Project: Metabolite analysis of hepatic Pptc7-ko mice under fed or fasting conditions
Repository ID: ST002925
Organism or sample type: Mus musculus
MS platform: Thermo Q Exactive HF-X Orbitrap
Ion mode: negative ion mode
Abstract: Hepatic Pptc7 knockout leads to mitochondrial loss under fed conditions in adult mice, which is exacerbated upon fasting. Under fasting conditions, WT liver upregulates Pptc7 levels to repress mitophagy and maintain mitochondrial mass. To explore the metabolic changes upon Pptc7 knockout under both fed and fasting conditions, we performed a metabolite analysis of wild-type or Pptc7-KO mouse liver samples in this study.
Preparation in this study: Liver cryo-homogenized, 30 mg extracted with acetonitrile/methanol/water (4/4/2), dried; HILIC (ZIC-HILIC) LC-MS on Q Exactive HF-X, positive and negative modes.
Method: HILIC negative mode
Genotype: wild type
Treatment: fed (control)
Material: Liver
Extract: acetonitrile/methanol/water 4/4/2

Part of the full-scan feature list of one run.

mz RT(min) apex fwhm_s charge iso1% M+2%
116.024 0.03 1.2e6 2 - - -
128.034 0.03 8.3e5 29 - - -
119.946 0.07 1.1e6 11 - - -
159.964 0.07 6.9e5 27 - - -
143.020 0.11 5.2e5 26 - - -
305.023 0.12 2.0e6 25 - - -
156.000 0.13 2.3e6 29 - - -
134.046 0.13 1.8e6 31 - - -
116.024 0.13 1.3e6 8 - - -
315.927 0.16 1.2e6 26 - - -
116.933 0.16 9.7e5 32 - - -
156.998 0.17 1.6e6 29 - - -
136.990 0.17 1.1e6 11 - - -
103.039 0.17 5.2e5 27 - - -
231.943 0.20 7.0e5 24 - - -
374.894 0.23 4.7e6 26 - - -
116.024 0.23 1.3e6 5 - - -
316.924 0.23 7.1e5 26 - - -
223.020 0.23 2.8e6 27 - - -
124.001 0.23 2.7e6 30 - - -
123.901 0.23 8.6e5 21 - - -
116.971 0.25 8.0e5 25 - - -
94.980 0.26 2.9e6 29 - - -
248.973 0.27 1.1e6 25 - - -
375.894 0.27 1.0e6 26 - - -
337.236 0.27 8.7e5 24 - - -
365.267 0.27 6.9e5 26 - - -
376.890 0.27 6.3e5 25 - - -
93.008 0.30 1.3e6 29 - - -
119.946 0.30 1.1e6 10 - - -
135.970 0.34 2.2e6 35 - - -
91.029 0.34 9.3e5 27 - - -
521.266 0.35 1.6e6 3 1 32 -
401.172 0.35 5.9e5 2 - - -
486.191 0.36 6.5e5 3 - - -
244.908 0.38 2.2e6 3 - - -
246.905 0.38 2.1e6 3 - - -
481.035 0.38 5.8e5 2 - - -
317.139 0.39 9.6e5 2 - - -
395.193 0.39 5.1e5 2 - - -
421.226 0.40 2.0e6 2 - - -
417.022 0.40 5.8e5 2 - - -
344.048 0.41 4.2e6 2 - - -
379.216 0.41 1.7e6 2 - - -
287.994 0.41 1.5e6 5 - - -
365.236 0.42 4.8e6 2 1 18 56
312.077 0.42 4.7e6 4 - - -
221.085 0.42 2.8e6 2 - - -
220.083 0.42 2.1e6 2 - - -
140.907 0.42 6.6e5 7 - - -
146.849 0.42 6.0e5 5 - - -
229.054 0.43 2.9e6 3 - - -
279.163 0.43 2.2e6 2 - - -
551.305 0.43 1.5e6 2 - - -
322.004 0.43 1.4e6 3 - - -
307.194 0.43 1.4e6 2 - - -
404.070 0.43 1.0e6 2 - - -
264.868 0.44 5.2e6 2 - - -
347.151 0.44 4.0e6 2 - - -
464.654 0.44 3.8e6 2 - - -
461.273 0.44 2.9e6 2 - - -
491.320 0.44 2.7e6 2 - - -
486.284 0.44 2.3e6 4 - - -
244.897 0.44 2.0e6 26 - - -
243.899 0.44 5.3e5 22 - - -
460.312 0.44 2.0e6 3 - - -
493.299 0.44 1.3e6 5 - - -
435.204 0.44 1.2e6 3 - - -
314.090 0.44 9.5e5 2 - - -
194.988 0.44 6.5e5 27 - - -
339.612 0.45 4.0e6 3 - - -
275.005 0.45 3.6e6 4 - - -
424.177 0.45 3.5e6 4 - - -
602.481 0.45 2.8e6 2 - - -
307.158 0.45 2.5e6 2 - - -
483.315 0.45 1.6e6 5 - - -
132.867 0.45 1.2e6 4 - - -
507.314 0.45 9.2e5 3 - - -
239.073 0.45 7.5e5 2 - - -
491.284 0.45 7.0e5 4 - - -
325.559 0.46 5.0e6 2 - - -
209.085 0.46 4.4e6 2 - - -
250.145 0.46 4.3e6 3 - - -
381.195 0.46 2.7e6 2 - - -
586.450 0.46 2.3e6 2 - - -
572.436 0.46 2.3e6 2 - - -
509.330 0.46 2.0e6 4 - - -
495.315 0.46 1.9e6 3 - - -
276.000 0.46 1.5e6 2 - - -
217.878 0.46 1.2e6 3 - - -
165.040 0.47 4.9e6 3 - - -
305.939 0.47 3.9e6 3 - - -
466.284 0.47 3.7e6 3 - - -
313.079 0.47 3.7e6 3 - - -
459.327 0.47 3.6e6 4 1 36 -
393.172 0.47 3.4e6 3 - - -
84.950 0.47 3.2e6 34 - - -
446.258 0.47 2.7e6 3 - - -
162.982 0.47 2.6e6 4 - - -
120.081 0.47 2.4e6 3 - - -
254.069 0.47 2.2e6 2 - - -
443.247 0.47 2.2e6 2 - - -
410.162 0.47 2.1e6 2 - - -
91.021 0.47 1.6e6 3 - - -
209.948 0.47 1.5e6 4 - - -
166.017 0.47 1.2e6 31 - - -
549.321 0.48 4.8e6 2 - - -
499.310 0.48 4.8e6 4 - - -
403.264 0.48 4.5e6 3 - - -
655.422 0.48 4.5e6 3 - - -
567.299 0.48 4.4e6 2 1 38 -
205.159 0.48 4.3e6 2 - - -
399.220 0.48 3.7e6 5 - - -
656.425 0.48 3.2e6 3 - - -
214.127 0.48 3.1e6 2 - - -
309.153 0.48 3.1e6 2 - - -
449.180 0.48 2.7e6 2 - - -
495.278 0.48 2.4e6 4 - - -
79.956 0.48 2.0e6 3 - - -
489.277 0.48 1.5e6 4 - - -
511.273 0.48 1.4e6 8 - - -
408.206 0.48 1.4e6 3 - - -
462.253 0.48 9.2e5 5 - - -
154.946 0.49 5.2e6 4 - - -
388.155 0.49 5.1e6 2 - - -
374.722 0.49 5.0e6 3 - - -
358.212 0.49 4.4e6 3 - - -
223.028 0.49 4.0e6 4 - - -
221.154 0.49 3.7e6 3 - - -
237.080 0.49 3.3e6 4 - - -
173.957 0.49 3.1e6 3 - - -
289.179 0.49 3.0e6 4 - - -
314.052 0.49 2.3e6 3 - - -
253.089 0.49 1.6e6 2 - - -
451.236 0.49 7.4e5 2 - - -
367.214 0.49 6.5e5 4 - - -
197.097 0.50 4.9e6 2 - - -
665.214 0.50 4.9e6 2 - - -
232.979 0.50 4.8e6 3 - - -
96.959 0.50 3.1e6 4 - - -
134.006 0.50 3.1e6 2 - - -
293.954 0.50 1.5e6 3 - - -
204.088 0.50 1.4e6 2 - - -
365.247 0.50 5.2e6 2 - - -
569.315 0.50 5.0e6 2 - - -
243.977 0.50 4.7e6 4 - - -
276.070 0.50 3.6e6 2 - - -
387.169 0.50 3.4e6 2 - - -
289.642 0.50 2.2e6 2 - - -
268.065 0.50 2.1e6 3 - - -
153.018 0.50 2.0e6 4 - - -
497.330 0.50 1.5e6 3 - - -
167.037 0.50 1.4e6 3 - - -
213.185 0.50 1.3e6 3 - - -
163.076 0.50 1.1e6 3 - - -
428.248 0.51 5.3e6 2 - - -
383.220 0.51 5.2e6 2 - - -
462.269 0.51 4.8e6 2 - - -
226.181 0.51 3.5e6 2 - - -
297.279 0.51 3.5e6 2 - - -
300.879 0.51 2.9e6 2 - - -
384.222 0.51 2.9e6 3 - - -
372.116 0.51 2.7e6 2 - - -
414.232 0.51 2.6e6 3 - - -
393.065 0.51 1.8e6 2 - - -
416.284 0.51 1.6e6 2 - - -
369.173 0.51 1.1e6 4 - - -
254.013 0.51 1.1e6 4 - - -
315.233 0.52 4.9e6 2 - - -
363.252 0.52 4.9e6 3 - - -
360.221 0.52 4.7e6 2 - - -
408.221 0.52 4.1e6 2 - - -
379.252 0.52 3.7e6 3 - - -
367.358 0.52 3.3e6 3 - - -
193.086 0.52 2.8e6 2 - - -
412.253 0.52 2.4e6 2 - - -
390.195 0.52 1.5e6 2 - - -
509.148 0.52 1.3e6 6 - - -
358.205 0.53 5.3e6 2 - - -
388.216 0.53 4.7e6 2 - - -
241.217 0.53 4.4e6 4 - - -
267.233 0.53 4.1e6 2 - - -
353.306 0.53 3.6e6 2 - - -
513.289 0.53 3.4e6 4 - - -
317.212 0.53 3.3e6 3 - - -
223.170 0.53 3.3e6 2 - - -
386.200 0.53 3.2e6 2 - - -
356.190 0.53 3.2e6 2 - - -
212.041 0.53 3.0e6 2 - - -
332.190 0.53 2.9e6 2 - - -
361.236 0.53 2.2e6 2 - - -
304.014 0.53 2.2e6 4 - - -
447.308 0.53 2.0e6 2 - - -
395.291 0.53 1.3e6 3 - - -
522.327 0.53 1.1e6 3 - - -
398.200 0.54 4.2e6 2 - - -
325.275 0.54 4.0e6 2 - - -
315.196 0.54 3.6e6 2 - - -
396.184 0.54 3.2e6 2 - - -
342.174 0.54 2.1e6 3 - - -
